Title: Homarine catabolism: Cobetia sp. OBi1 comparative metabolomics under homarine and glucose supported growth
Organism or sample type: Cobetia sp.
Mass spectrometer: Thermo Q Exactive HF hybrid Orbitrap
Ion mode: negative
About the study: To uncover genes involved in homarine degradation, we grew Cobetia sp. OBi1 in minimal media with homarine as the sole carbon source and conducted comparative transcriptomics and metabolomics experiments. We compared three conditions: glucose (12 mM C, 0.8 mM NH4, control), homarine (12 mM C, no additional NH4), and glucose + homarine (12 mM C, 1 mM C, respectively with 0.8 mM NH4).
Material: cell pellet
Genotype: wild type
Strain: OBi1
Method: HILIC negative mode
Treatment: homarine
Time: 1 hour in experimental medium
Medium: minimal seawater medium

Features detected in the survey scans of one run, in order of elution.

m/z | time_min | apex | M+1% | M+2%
108.019 | 9.49 | 5.2e4 | - | -
227.064 | 9.49 | 4.7e4 | - | -
125.035 | 9.49 | 4.2e4 | - | -
103.014 | 9.49 | 3.3e4 | - | -
98.947 | 9.49 | 3.3e4 | - | -
96.951 | 9.50 | 8.4e4 | - | -
407.989 | 9.50 | 5.9e4 | - | -
96.722 | 9.50 | 4.6e4 | - | -
251.077 | 9.52 | 1.8e5 | 15 | -
114.935 | 9.52 | 1.8e5 | - | -
361.091 | 9.52 | 7.1e4 | - | -
197.958 | 9.52 | 3.8e4 | - | -
167.057 | 9.53 | 3.9e4 | - | -
96.921 | 9.55 | 1.2e5 | - | -
259.921 | 9.55 | 3.3e4 | - | -
319.241 | 9.55 | 3.2e4 | - | -
408.987 | 9.55 | 2.8e4 | - | -
99.969 | 9.56 | 2.0e5 | - | -
131.035 | 9.56 | 1.5e5 | - | -
157.051 | 9.56 | 1.1e5 | - | -
144.056 | 9.56 | 5.4e4 | - | -
172.062 | 9.56 | 5.2e4 | - | -
116.024 | 9.56 | 4.4e4 | - | -
146.035 | 9.56 | 3.5e4 | - | -
182.002 | 9.56 | 3.5e4 | - | -
149.046 | 9.56 | 2.8e4 | - | -
91.966 | 9.58 | 1.0e5 | - | -
252.974 | 9.58 | 4.3e4 | - | -
183.999 | 9.58 | 3.7e4 | - | -
99.925 | 9.60 | 3.3e4 | - | -
489.492 | 9.60 | 3.1e4 | - | -
250.049 | 9.61 | 1.4e5 | - | -
146.966 | 9.61 | 4.2e4 | - | -
225.017 | 9.63 | 2.0e5 | - | -
199.970 | 9.63 | 8.7e4 | - | -
178.949 | 9.63 | 8.0e4 | - | -
96.722 | 9.63 | 4.8e4 | - | -
110.925 | 9.63 | 4.2e4 | - | -
112.922 | 9.63 | 3.0e4 | - | -
82.971 | 9.65 | 2.0e5 | - | -
108.919 | 9.65 | 1.8e5 | - | -
328.484 | 9.65 | 9.4e4 | - | -
354.986 | 9.65 | 8.8e4 | - | -
63.991 | 9.65 | 7.3e4 | - | -
409.986 | 9.65 | 7.3e4 | - | -
466.983 | 9.65 | 5.8e4 | - | -
116.003 | 9.65 | 4.9e4 | - | -
331.480 | 9.65 | 4.9e4 | - | -
249.055 | 9.65 | 4.1e4 | - | -
237.002 | 9.65 | 4.0e4 | - | -
498.990 | 9.65 | 3.2e4 | - | -
291.210 | 9.65 | 3.1e4 | - | -
513.995 | 9.65 | 2.9e4 | - | -
462.990 | 9.66 | 1.8e5 | 20 | 74
303.980 | 9.66 | 1.4e5 | - | -
250.976 | 9.66 | 1.4e5 | - | -
127.942 | 9.66 | 1.2e5 | - | -
356.983 | 9.66 | 9.2e4 | - | -
330.481 | 9.66 | 9.1e4 | - | -
246.982 | 9.66 | 9.0e4 | - | -
327.486 | 9.66 | 7.2e4 | - | -
411.983 | 9.66 | 5.2e4 | - | -
517.990 | 9.66 | 5.0e4 | - | -
305.977 | 9.66 | 4.9e4 | - | -
357.982 | 9.66 | 4.5e4 | - | -
254.939 | 9.66 | 4.4e4 | - | -
118.000 | 9.66 | 3.9e4 | - | -
235.005 | 9.66 | 3.3e4 | - | -
200.931 | 9.66 | 3.2e4 | - | -
382.486 | 9.66 | 3.0e4 | - | -
198.934 | 9.66 | 2.8e4 | - | -
106.922 | 9.68 | 1.9e5 | - | -
329.483 | 9.68 | 1.1e5 | - | -
110.916 | 9.68 | 6.1e4 | - | -
176.952 | 9.68 | 5.2e4 | - | -
515.993 | 9.68 | 5.0e4 | - | -
358.980 | 9.68 | 4.7e4 | - | -
355.984 | 9.68 | 4.7e4 | - | -
98.984 | 9.68 | 3.3e4 | - | -
490.490 | 9.68 | 3.3e4 | - | -
460.992 | 9.69 | 1.1e5 | 40 | -
299.986 | 9.69 | 6.3e4 | - | -
458.996 | 9.69 | 4.2e4 | - | -
332.479 | 9.69 | 3.9e4 | - | -
180.946 | 9.69 | 3.9e4 | - | -
302.981 | 9.69 | 3.7e4 | - | -
623.996 | 9.69 | 3.3e4 | - | -
167.020 | 9.71 | 8.5e4 | - | -
222.010 | 9.71 | 2.8e4 | - | -
123.008 | 9.74 | 3.2e4 | - | -
95.985 | 9.74 | 2.9e4 | - | -
201.088 | 9.77 | 2.9e5 | 10 | -
96.986 | 9.77 | 8.9e4 | - | -
138.859 | 9.77 | 5.2e4 | - | -
130.888 | 9.79 | 1.9e5 | - | -
128.891 | 9.79 | 1.6e5 | - | -
132.885 | 9.79 | 6.6e4 | - | -
96.921 | 9.81 | 1.3e5 | - | -
171.077 | 9.81 | 8.8e4 | - | -
66.008 | 9.81 | 8.3e4 | - | -
82.040 | 9.81 | 6.5e4 | - | -
150.066 | 9.81 | 5.2e4 | - | -
364.890 | 9.81 | 4.8e4 | - | -
84.019 | 9.81 | 4.4e4 | - | -
138.066 | 9.81 | 4.1e4 | - | -
162.842 | 9.81 | 3.5e4 | - | -
288.909 | 9.82 | 1.7e5 | - | -
225.026 | 9.82 | 1.4e5 | - | -
223.029 | 9.82 | 1.1e5 | - | -
211.931 | 9.82 | 9.4e4 | - | -
336.899 | 9.82 | 8.3e4 | - | -
311.912 | 9.82 | 8.1e4 | - | -
212.928 | 9.82 | 7.1e4 | - | -
287.912 | 9.82 | 6.8e4 | - | -
218.033 | 9.82 | 6.5e4 | - | -
218.007 | 9.82 | 6.3e4 | - | -
377.086 | 9.82 | 5.0e4 | - | -
98.984 | 9.82 | 4.3e4 | - | -
390.886 | 9.82 | 4.1e4 | - | -
136.862 | 9.84 | 2.6e5 | - | -
209.934 | 9.84 | 2.5e5 | - | -
227.023 | 9.84 | 5.6e4 | - | -
188.092 | 9.84 | 3.4e4 | - | -
161.058 | 9.85 | 2.0e5 | - | -
216.036 | 9.85 | 1.6e5 | - | -
198.035 | 9.85 | 8.4e4 | - | -
113.060 | 9.85 | 8.3e4 | - | -
131.956 | 9.85 | 5.5e4 | - | -
275.979 | 9.85 | 4.3e4 | - | -
115.014 | 9.85 | 3.9e4 | - | -
94.994 | 9.85 | 3.0e4 | - | -
196.038 | 9.87 | 2.2e5 | - | -
240.002 | 9.87 | 1.2e5 | - | -
173.081 | 9.87 | 6.5e4 | - | -
114.055 | 9.87 | 5.4e4 | - | -
303.002 | 9.87 | 5.3e4 | - | -
241.999 | 9.87 | 4.6e4 | - | -
128.034 | 9.88 | 1.6e5 | - | -
74.961 | 9.88 | 7.9e4 | - | -
159.538 | 9.88 | 6.1e4 | - | -
227.062 | 9.88 | 5.7e4 | - | -
96.722 | 9.88 | 4.9e4 | - | -
242.103 | 9.88 | 4.3e4 | - | -
96.987 | 9.88 | 4.0e4 | - | -
97.975 | 9.88 | 3.5e4 | - | -
76.958 | 9.88 | 3.4e4 | - | -
220.017 | 9.90 | 2.1e5 | - | -
321.130 | 9.90 | 1.6e5 | - | -
312.120 | 9.90 | 9.7e4 | - | -
160.023 | 9.90 | 8.4e4 | - | -
173.828 | 9.90 | 7.8e4 | - | -
160.586 | 9.90 | 6.2e4 | - | -
416.438 | 9.90 | 5.3e4 | - | -
170.833 | 9.90 | 5.3e4 | - | -
223.057 | 9.90 | 4.3e4 | - | -
171.831 | 9.91 | 2.7e5 | - | -
115.039 | 9.91 | 1.3e5 | - | -
219.023 | 9.91 | 5.5e4 | - | -
233.994 | 9.91 | 4.5e4 | - | -
118.951 | 9.91 | 3.2e4 | - | -
340.125 | 9.93 | 8.2e4 | - | -
305.045 | 9.93 | 7.7e4 | - | -
428.094 | 9.93 | 4.2e4 | - | -
111.008 | 9.93 | 3.2e4 | - | -
401.071 | 9.93 | 3.1e4 | - | -
170.996 | 9.95 | 4.5e4 | - | -
96.951 | 9.95 | 4.3e4 | - | -
371.149 | 9.96 | 5.5e4 | - | -
359.087 | 9.96 | 4.7e4 | - | -
365.094 | 9.98 | 1.6e5 | - | -
134.035 | 9.98 | 1.5e5 | - | -
348.870 | 9.98 | 7.8e4 | - | -
202.072 | 9.98 | 5.7e4 | - | -
177.077 | 9.98 | 5.5e4 | - | -
419.008 | 9.98 | 3.8e4 | - | -
190.073 | 9.98 | 3.5e4 | - | -
84.027 | 9.98 | 3.3e4 | - | -
387.076 | 9.99 | 8.0e4 | - | -
284.268 | 9.99 | 6.4e4 | - | -
129.055 | 9.99 | 6.3e4 | - | -
198.017 | 9.99 | 4.7e4 | - | -
381.069 | 9.99 | 3.2e4 | - | -
107.043 | 10.01 | 1.7e5 | - | -
131.035 | 10.01 | 1.5e5 | - | -
146.024 | 10.01 | 1.3e5 | - | -
157.051 | 10.01 | 1.2e5 | - | -
412.004 | 10.01 | 1.1e5 | - | -
186.078 | 10.01 | 9.1e4 | - | -
147.067 | 10.01 | 9.0e4 | - | -
96.056 | 10.01 | 7.8e4 | - | -
146.071 | 10.01 | 7.7e4 | - | -
148.112 | 10.01 | 7.3e4 | - | -
293.176 | 10.01 | 7.0e4 | - | -
198.078 | 10.01 | 5.6e4 | - | -
90.009 | 10.01 | 5.3e4 | - | -
76.987 | 10.01 | 5.2e4 | - | -
206.163 | 10.01 | 5.1e4 | - | -
221.154 | 10.01 | 4.9e4 | - | -
119.024 | 10.01 | 4.1e4 | - | -
133.040 | 10.01 | 3.9e4 | - | -
227.202 | 10.01 | 3.6e4 | - | -
215.082 | 10.01 | 3.4e4 | - | -
117.091 | 10.01 | 3.1e4 | - | -
123.055 | 10.03 | 1.1e5 | - | -
68.024 | 10.03 | 8.5e4 | - | -
61.027 | 10.03 | 7.2e4 | - | -
228.070 | 10.03 | 6.8e4 | - | -
212.131 | 10.03 | 6.2e4 | - | -
283.629 | 10.03 | 5.3e4 | - | -
222.035 | 10.03 | 4.7e4 | - | -
170.027 | 10.03 | 3.1e4 | - | -
273.109 | 10.03 | 2.9e4 | - | -
92.024 | 10.04 | 2.6e5 | - | -
66.009 | 10.04 | 1.0e5 | - | -
117.018 | 10.04 | 8.9e4 | - | -
107.024 | 10.04 | 8.2e4 | - | -
82.960 | 10.04 | 6.8e4 | - | -
84.019 | 10.04 | 6.0e4 | - | -
69.008 | 10.04 | 5.4e4 | - | -
134.071 | 10.04 | 5.3e4 | - | -
212.017 | 10.04 | 4.9e4 | - | -
120.030 | 10.04 | 4.1e4 | - | -
123.019 | 10.04 | 3.4e4 | - | -
356.009 | 10.06 | 4.1e4 | - | -
61.002 | 10.07 | 2.3e5 | - | -
129.018 | 10.09 | 1.0e5 | - | -
167.057 | 10.09 | 5.7e4 | - | -
287.912 | 10.09 | 5.4e4 | - | -
212.877 | 10.09 | 4.8e4 | - | -
116.958 | 10.09 | 3.4e4 | - | -
146.096 | 10.09 | 3.0e4 | - | -
288.909 | 10.10 | 1.2e5 | - | -
364.889 | 10.10 | 6.7e4 | - | -
239.140 | 10.10 | 4.0e4 | - | -
268.902 | 10.10 | 3.2e4 | - | -
292.016 | 10.12 | 5.8e4 | - | -
159.011 | 10.12 | 4.6e4 | - | -
123.008 | 10.12 | 3.7e4 | - | -
101.034 | 10.12 | 3.7e4 | - | -
211.277 | 10.14 | 5.2e4 | - | -
158.016 | 10.14 | 3.5e4 | - | -
312.899 | 10.14 | 3.2e4 | - | -
212.928 | 10.14 | 3.0e4 | - | -
172.007 | 10.14 | 3.0e4 | - | -
61.998 | 10.16 | 1.1e5 | - | -
133.051 | 10.16 | 8.9e4 | - | -
133.059 | 10.16 | 2.8e4 | - | -
61.017 | 10.17 | 1.5e5 | - | -
169.833 | 10.19 | 8.2e4 | - | -
127.025 | 10.19 | 5.5e4 | - | -
95.975 | 10.21 | 2.0e5 | - | -
129.018 | 10.21 | 1.0e5 | - | -
74.993 | 10.21 | 8.0e4 | - | -
117.928 | 10.21 | 6.4e4 | - | -
61.027 | 10.21 | 4.6e4 | - | -
403.555 | 10.21 | 4.4e4 | - | -
167.836 | 10.21 | 4.2e4 | - | -
79.956 | 10.21 | 3.5e4 | - | -
181.071 | 10.23 | 5.8e4 | - | -
185.990 | 10.23 | 3.1e4 | - | -
134.071 | 10.24 | 4.6e4 | - | -
254.698 | 10.26 | 1.5e5 | 33 | -
101.023 | 10.28 | 2.1e5 | - | -
65.013 | 10.28 | 2.0e5 | - | -
122.035 | 10.28 | 1.2e5 | - | -
189.077 | 10.28 | 7.7e4 | - | -
98.035 | 10.28 | 2.9e4 | - | -
131.035 | 10.30 | 1.1e5 | - | -
179.055 | 10.30 | 8.3e4 | - | -
90.009 | 10.30 | 7.9e4 | - | -
166.957 | 10.30 | 5.3e4 | - | -
121.040 | 10.30 | 4.7e4 | - | -
172.062 | 10.30 | 3.8e4 | - | -
339.200 | 10.30 | 3.0e4 | - | -
404.559 | 10.31 | 2.3e5 | 12 | -
74.992 | 10.31 | 9.4e4 | - | -
122.967 | 10.31 | 5.1e4 | - | -
195.905 | 10.31 | 5.0e4 | - | -
211.001 | 10.31 | 3.1e4 | - | -
194.905 | 10.33 | 2.5e5 | - | -
155.946 | 10.33 | 1.3e5 | - | -
313.931 | 10.33 | 9.5e4 | - | -
65.997 | 10.33 | 6.2e4 | - | -
76.003 | 10.33 | 5.0e4 | - | -
370.869 | 10.33 | 4.9e4 | - | -
107.037 | 10.33 | 3.1e4 | - | -
71.013 | 10.35 | 2.1e5 | - | -
134.972 | 10.35 | 5.2e4 | - | -
61.004 | 10.35 | 4.0e4 | - | -
227.058 | 10.35 | 3.4e4 | - | -
141.016 | 10.35 | 2.9e4 | - | -
144.066 | 10.35 | 2.8e4 | - | -
810.125 | 10.37 | 9.2e4 | 29 | -
405.060 | 10.37 | 7.2e4 | 39 | -
236.953 | 10.37 | 3.1e4 | - | -
144.975 | 10.39 | 8.2e4 | - | -
122.035 | 10.39 | 7.0e4 | - | -
311.902 | 10.39 | 6.6e4 | - | -
332.884 | 10.39 | 5.1e4 | - | -
169.098 | 10.39 | 4.6e4 | - | -
228.932 | 10.39 | 4.1e4 | - | -
112.039 | 10.39 | 3.9e4 | - | -
277.086 | 10.39 | 3.5e4 | - | -
354.866 | 10.40 | 3.9e4 | - | -
195.939 | 10.40 | 3.5e4 | - | -
165.040 | 10.42 | 4.4e4 | - | -
234.921 | 10.44 | 6.1e4 | - | -
259.094 | 10.46 | 1.0e5 | - | -
143.034 | 10.46 | 8.8e4 | - | -
162.959 | 10.46 | 8.2e4 | - | -
131.035 | 10.46 | 7.5e4 | - | -
272.883 | 10.46 | 4.5e4 | - | -
174.954 | 10.47 | 2.8e5 | - | -
310.902 | 10.47 | 2.7e5 | - | -
234.932 | 10.47 | 9.0e4 | - | -
233.924 | 10.47 | 8.7e4 | - | -
174.961 | 10.47 | 7.7e4 | - | -
321.049 | 10.47 | 7.5e4 | - | -
312.899 | 10.47 | 5.2e4 | - | -
176.929 | 10.47 | 4.9e4 | - | -
300.904 | 10.47 | 4.9e4 | - | -
187.061 | 10.47 | 4.5e4 | - | -
110.043 | 10.47 | 3.3e4 | - | -
184.937 | 10.47 | 3.3e4 | - | -
134.046 | 10.47 | 3.0e4 | - | -
210.913 | 10.47 | 3.0e4 | - | -
235.953 | 10.49 | 2.3e5 | - | -
156.943 | 10.49 | 1.0e5 | - | -
90.970 | 10.49 | 5.9e4 | - | -
61.027 | 10.49 | 5.7e4 | - | -
212.937 | 10.49 | 4.0e4 | - | -
188.939 | 10.49 | 3.5e4 | - | -
216.921 | 10.49 | 3.3e4 | - | -
344.183 | 10.51 | 2.6e5 | 14 | -
74.993 | 10.51 | 8.4e4 | - | -
171.138 | 10.51 | 4.0e4 | - | -
140.965 | 10.51 | 3.2e4 | - | -
110.024 | 10.51 | 3.2e4 | - | -
292.892 | 10.53 | 1.5e5 | - | -
242.052 | 10.53 | 7.0e4 | - | -
293.891 | 10.53 | 4.1e4 | - | -
154.061 | 10.58 | 5.1e4 | - | -
235.121 | 10.58 | 4.5e4 | - | -
109.941 | 10.58 | 4.4e4 | - | -
229.002 | 10.60 | 1.3e5 | - | -
519.015 | 10.60 | 9.3e4 | - | -
426.998 | 10.60 | 5.5e4 | - | -
91.039 | 10.60 | 3.3e4 | - | -
195.050 | 10.61 | 2.5e5 | - | -
447.136 | 10.61 | 7.2e4 | - | -
264.073 | 10.61 | 6.0e4 | - | -
341.109 | 10.61 | 5.0e4 | - | -
115.014 | 10.61 | 3.5e4 | - | -
61.002 | 10.66 | 1.2e5 | - | -
199.170 | 10.66 | 6.2e4 | - | -
127.896 | 10.68 | 1.0e5 | - | -
124.051 | 10.68 | 9.5e4 | - | -
61.027 | 10.68 | 6.7e4 | - | -
125.035 | 10.68 | 5.4e4 | - | -
61.017 | 10.70 | 2.3e5 | - | -
137.940 | 10.70 | 2.1e5 | - | -
371.046 | 10.70 | 6.9e4 | - | -
463.131 | 10.70 | 6.4e4 | - | -
114.935 | 10.71 | 2.8e5 | - | -
366.998 | 10.71 | 2.0e5 | - | -
265.946 | 10.71 | 1.8e5 | - | -
558.137 | 10.71 | 1.4e5 | - | -
543.137 | 10.71 | 1.3e5 | - | -
72.992 | 10.71 | 8.9e4 | - | -
249.062 | 10.73 | 2.3e5 | - | -
266.993 | 10.73 | 1.9e5 | - | -
129.091 | 10.73 | 9.6e4 | - | -
88.039 | 10.74 | 2.5e5 | - | -
116.933 | 10.74 | 1.2e5 | - | -
227.062 | 10.74 | 9.6e4 | - | -
100.003 | 10.74 | 7.3e4 | - | -
129.055 | 10.74 | 6.2e4 | - | -
125.899 | 10.76 | 2.0e5 | - | -
223.739 | 10.76 | 2.0e5 | - | -
268.206 | 10.76 | 1.7e5 | - | -
223.732 | 10.76 | 1.5e5 | - | -
61.036 | 10.76 | 1.1e5 | - | -
129.066 | 10.76 | 9.7e4 | - | -
227.058 | 10.76 | 8.8e4 | - | -
99.008 | 10.76 | 7.8e4 | - | -
94.029 | 10.76 | 6.9e4 | - | -
367.999 | 10.76 | 5.9e4 | - | -
81.045 | 10.77 | 2.3e5 | - | -
111.055 | 10.77 | 2.1e5 | - | -
122.035 | 10.77 | 1.6e5 | - | -
613.129 | 10.77 | 1.3e5 | - | -
122.024 | 10.77 | 1.2e5 | - | -
345.050 | 10.77 | 8.9e4 | - | -
108.019 | 10.77 | 7.7e4 | - | -
129.030 | 10.77 | 7.1e4 | - | -
509.092 | 10.79 | 1.7e5 | - | -
825.210 | 10.79 | 8.0e4 | - | -
219.050 | 10.79 | 8.0e4 | - | -
364.056 | 10.79 | 5.3e4 | - | -
105.018 | 10.81 | 2.6e5 | - | -
